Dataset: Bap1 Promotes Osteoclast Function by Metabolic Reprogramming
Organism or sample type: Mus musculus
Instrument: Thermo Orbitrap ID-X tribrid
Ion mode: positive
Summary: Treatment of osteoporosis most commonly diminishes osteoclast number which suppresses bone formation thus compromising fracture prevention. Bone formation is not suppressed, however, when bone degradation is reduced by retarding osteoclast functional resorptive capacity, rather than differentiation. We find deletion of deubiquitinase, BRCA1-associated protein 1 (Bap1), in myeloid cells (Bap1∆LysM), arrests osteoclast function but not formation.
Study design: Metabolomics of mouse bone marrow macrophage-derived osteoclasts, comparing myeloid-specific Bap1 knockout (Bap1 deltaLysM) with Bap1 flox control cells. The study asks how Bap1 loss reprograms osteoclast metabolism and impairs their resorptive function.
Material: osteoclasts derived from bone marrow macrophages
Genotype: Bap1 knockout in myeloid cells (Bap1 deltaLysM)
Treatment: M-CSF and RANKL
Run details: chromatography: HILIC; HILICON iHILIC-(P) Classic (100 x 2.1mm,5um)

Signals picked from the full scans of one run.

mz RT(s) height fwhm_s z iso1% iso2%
111.067 300 3.1e4 29 - - -
415.211 300 2.9e4 26 - - -
152.082 300 2.8e4 24 - - -
245.124 300 2.7e4 10 - - -
136.039 300 2.6e4 10 - - -
106.065 300 2.4e4 19 - - -
172.061 300 2.4e4 8 - - -
149.018 300 1.9e4 19 - - -
257.149 300 1.4e4 14 - - -
229.155 302 1.1e5 12 - - -
314.085 302 2.9e4 12 - - -
103.131 302 2.7e4 42 - - -
732.554 302 2.6e4 29 - - -
97.065 302 2.1e4 31 - - -
98.060 302 2.0e4 9 - - -
214.099 302 1.8e4 31 - - -
148.043 302 1.6e4 10 - - -
194.118 302 1.5e4 15 - - -
680.480 302 1.4e4 26 - - -
105.070 302 1.4e4 30 - - -
162.117 304 1.3e5 9 - - -
372.142 304 1.3e5 10 - - -
162.120 304 7.4e4 9 - - -
473.177 304 5.4e4 9 - - -
248.113 304 4.5e4 10 - - -
249.054 304 3.9e4 9 - - -
274.176 304 3.8e4 9 - - -
137.082 304 3.5e4 45 - - -
235.913 304 3.2e4 33 - - -
111.080 304 1.8e4 26 - - -
88.076 304 1.7e4 14 - - -
95.049 305 1.6e5 10 - - -
163.109 305 7.8e4 9 - - -
102.091 305 7.7e4 12 - - -
103.039 305 6.8e4 9 - - -
362.102 305 6.2e4 10 - - -
744.721 305 4.6e4 12 3 79 -
508.069 305 2.3e4 7 - - -
758.570 305 2.1e4 21 1 66 -
127.123 305 1.7e4 10 - - -
153.091 305 1.4e4 21 - - -
146.980 307 1.3e5 36 - - -
447.172 307 1.3e5 10 1 20 -
725.380 307 6.7e4 10 3 143 -
233.915 307 3.9e4 28 - - -
531.408 307 3.9e4 15 - - -
121.065 307 3.4e4 9 - - -
84.081 307 3.4e4 12 - - -
103.054 307 2.7e4 10 - - -
121.966 307 2.5e4 47 - - -
137.060 307 2.3e4 7 - - -
610.283 307 2.1e4 7 - - -
178.071 309 7.7e4 7 - - -
162.107 309 5.9e4 12 - - -
322.107 309 4.9e4 11 - - -
404.123 309 3.5e4 10 - - -
542.330 309 1.8e4 9 - - -
810.600 309 1.4e4 12 - - -
865.478 309 1.0e4 9 - - -
378.941 311 1.6e5 11 - - -
284.959 311 1.3e5 11 - - -
284.080 311 4.3e4 14 - - -
141.114 311 2.8e4 10 - - -
166.107 311 2.5e4 11 - - -
342.166 311 2.5e4 23 - - -
608.257 311 2.4e4 9 - - -
423.739 311 2.2e4 7 - - -
392.112 311 1.9e4 11 - - -
137.096 311 1.6e4 21 - - -
719.927 311 1.5e4 7 - - -
116.107 311 1.5e4 72 - - -
227.103 311 1.3e4 31 - - -
516.930 311 1.3e4 11 - - -
532.890 311 1.2e4 7 - - -
195.088 311 1.1e4 18 - - -
418.719 312 5.7e4 11 - - -
677.243 312 5.4e4 16 2 106 -
189.087 312 5.3e4 11 - - -
149.027 312 4.7e4 12 - - -
733.428 312 3.8e4 9 2 72 -
194.139 312 3.7e4 21 - - -
438.908 312 3.4e4 7 - - -
231.098 312 3.4e4 16 - - -
400.923 312 2.7e4 11 - - -
269.234 312 2.2e4 12 - - -
190.977 312 2.2e4 12 - - -
257.161 312 1.5e4 7 - - -
383.218 312 1.5e4 14 - - -
487.177 312 1.3e4 9 - - -
126.091 312 1.2e4 9 - - -
610.912 312 1.1e4 9 - - -
95.085 312 1.1e4 26 - - -
191.104 312 9.5e3 18 - - -
103.955 312 9.1e3 12 - - -
188.128 312 8.9e3 19 - - -
126.077 312 6.8e3 12 - - -
87.044 314 3.9e4 9 - - -
191.048 314 3.9e4 11 - - -
239.139 314 2.9e4 18 - - -
146.121 314 2.7e4 9 - - -
760.585 314 2.6e4 42 1 43 -
114.055 314 2.3e4 11 - - -
160.061 314 2.0e4 9 - - -
179.049 314 1.8e4 9 - - -
416.229 314 1.6e4 9 - - -
146.121 314 1.3e4 11 - - -
108.068 314 1.2e4 12 - - -
329.093 314 1.1e4 11 - - -
116.037 314 8.2e3 11 - - -
225.135 314 7.8e3 14 - - -
145.097 314 7.4e3 14 - - -
237.148 314 6.3e3 14 - - -
144.102 316 1.4e5 9 - - -
370.092 316 9.0e4 9 - - -
194.085 316 7.4e4 35 - - -
348.070 316 6.4e4 11 - - -
364.117 316 5.5e4 28 1 20 -
414.539 316 3.8e4 11 3 54 -
217.155 316 3.6e4 11 - - -
782.569 316 3.2e4 24 1 67 -
132.066 316 3.1e4 18 - - -
233.113 316 2.8e4 11 - - -
808.585 316 2.7e4 21 - - -
344.926 316 2.2e4 11 - - -
306.941 316 2.0e4 12 - - -
111.080 316 1.7e4 14 - - -
733.557 316 1.5e4 14 - - -
99.044 316 1.3e4 35 - - -
127.087 316 1.2e4 18 - - -
324.202 316 1.2e4 14 - - -
200.176 316 1.2e4 13 - - -
185.092 316 1.1e4 16 - - -
381.042 316 8.0e3 11 - - -
237.911 316 7.8e3 13 - - -
203.183 316 7.3e3 14 - - -
196.181 318 4.3e4 14 - - -
470.309 318 3.8e4 11 - - -
234.077 318 3.2e4 18 - - -
248.032 318 2.3e4 35 - - -
234.185 318 2.1e4 9 - - -
288.192 318 1.8e4 14 - - -
235.658 318 1.6e4 7 - - -
369.213 318 1.4e4 9 - - -
161.038 318 1.4e4 11 - - -
359.240 318 1.1e4 12 - - -
151.061 318 1.0e4 16 - - -
162.076 318 9.7e3 16 - - -
202.109 318 9.6e3 14 - - -
286.059 318 7.3e3 9 - - -
186.112 318 6.7e3 12 - - -
192.033 319 4.3e4 7 - - -
882.892 319 3.5e4 9 2 101 -
302.136 319 3.5e4 16 - - -
413.124 319 3.3e4 11 - - -
358.126 319 1.5e4 9 - - -
175.071 319 1.5e4 9 - - -
347.156 319 1.4e4 7 - - -
359.156 319 1.3e4 7 - - -
161.092 319 1.3e4 19 - - -
120.056 319 1.2e4 21 - - -
123.092 319 1.2e4 16 - - -
200.049 319 1.1e4 11 - - -
139.087 319 1.1e4 9 - - -
179.107 319 1.0e4 11 - - -
119.086 319 7.3e3 9 - - -
437.188 321 2.4e4 7 - - -
375.206 321 2.2e4 7 - - -
371.102 321 2.1e4 9 - - -
357.213 321 2.1e4 21 - - -
210.113 321 2.0e4 13 - - -
352.233 321 1.8e4 23 - - -
75.055 321 1.6e4 21 - - -
190.053 321 1.5e4 7 - - -
428.276 321 1.0e4 14 - - -
110.060 321 1.0e4 16 - - -
152.107 321 1.0e4 9 - - -
361.118 321 9.7e3 11 - - -
382.244 321 9.7e3 13 - - -
146.027 321 8.8e3 13 - - -
85.076 321 5.9e3 7 - - -
336.086 323 5.4e4 11 - - -
148.097 323 2.6e4 11 - - -
156.102 323 1.9e4 11 - - -
238.014 323 1.7e4 9 - - -
111.092 323 1.5e4 28 - - -
645.411 323 1.0e4 11 - - -
286.140 325 5.7e4 12 - - -
385.219 325 4.1e4 11 - - -
133.063 325 2.7e4 33 - - -
247.048 325 1.9e4 42 - - -
149.082 325 1.5e4 30 - - -
126.026 327 9.3e4 14 - - -
186.160 327 6.3e4 11 - - -
232.082 327 4.4e4 9 - - -
438.156 327 2.7e4 9 - - -
131.081 327 1.8e4 11 - - -
273.019 327 1.6e4 12 - - -
247.129 327 1.4e4 11 - - -
117.066 328 1.4e5 10 - - -
148.004 328 1.1e5 17 - - -
